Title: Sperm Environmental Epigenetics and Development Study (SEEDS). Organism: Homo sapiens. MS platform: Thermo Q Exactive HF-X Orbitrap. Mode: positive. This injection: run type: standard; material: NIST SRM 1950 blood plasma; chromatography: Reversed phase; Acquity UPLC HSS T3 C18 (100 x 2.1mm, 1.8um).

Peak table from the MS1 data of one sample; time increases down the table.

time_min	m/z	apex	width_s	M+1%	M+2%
0.06	90.0915	2.6e6	32	-	-
0.06	84.0445	2.2e6	32	-	-
0.06	122.9741	1.7e6	30	-	-
0.06	154.9649	5.0e5	30	-	-
0.08	89.0598	9.7e5	32	-	-
0.11	120.9811	1.2e7	11	-	-
0.13	87.0805	4.4e6	32	-	-
0.16	84.9598	1.1e7	14	-	-
0.16	172.9926	4.4e6	21	-	-
0.16	164.9482	3.8e6	30	-	-
0.16	101.0962	3.2e6	32	-	-
0.16	153.9561	2.9e6	32	-	-
0.16	130.9820	2.5e6	9	-	-
0.16	81.0700	1.8e6	32	-	-
0.16	97.0077	1.6e6	29	-	-
0.16	134.9579	1.2e6	30	-	-
0.16	158.9769	9.6e5	32	-	-
0.16	103.0391	8.5e5	32	-	-
0.16	100.0394	5.0e5	32	-	-
0.16	174.9894	4.7e5	30	-	-
0.16	88.0394	4.3e5	32	-	-
0.16	91.0543	4.1e5	30	-	-
0.16	112.0394	3.6e5	21	-	-
0.16	137.0598	2.6e5	12	-	-
0.16	106.9427	1.8e5	27	-	-
0.16	108.0439	1.3e5	10	-	-
0.16	181.0497	1.1e5	19	-	-
0.16	94.0652	9.8e4	15	-	-
0.18	100.1122	6.6e5	32	-	-
0.18	97.0398	4.9e5	32	-	-
0.18	146.0814	1.7e5	29	-	-
0.18	72.0445	1.4e5	23	-	-
0.21	90.9478	7.3e6	19	-	-
0.21	90.0551	6.6e5	32	-	-
0.21	88.0758	6.2e5	32	-	-
0.21	127.1231	4.5e5	32	-	-
0.21	100.0758	3.6e5	32	-	-
0.21	133.0497	2.2e5	30	-	-
0.21	132.0657	2.0e5	30	-	-
0.21	93.0548	1.5e5	23	-	-
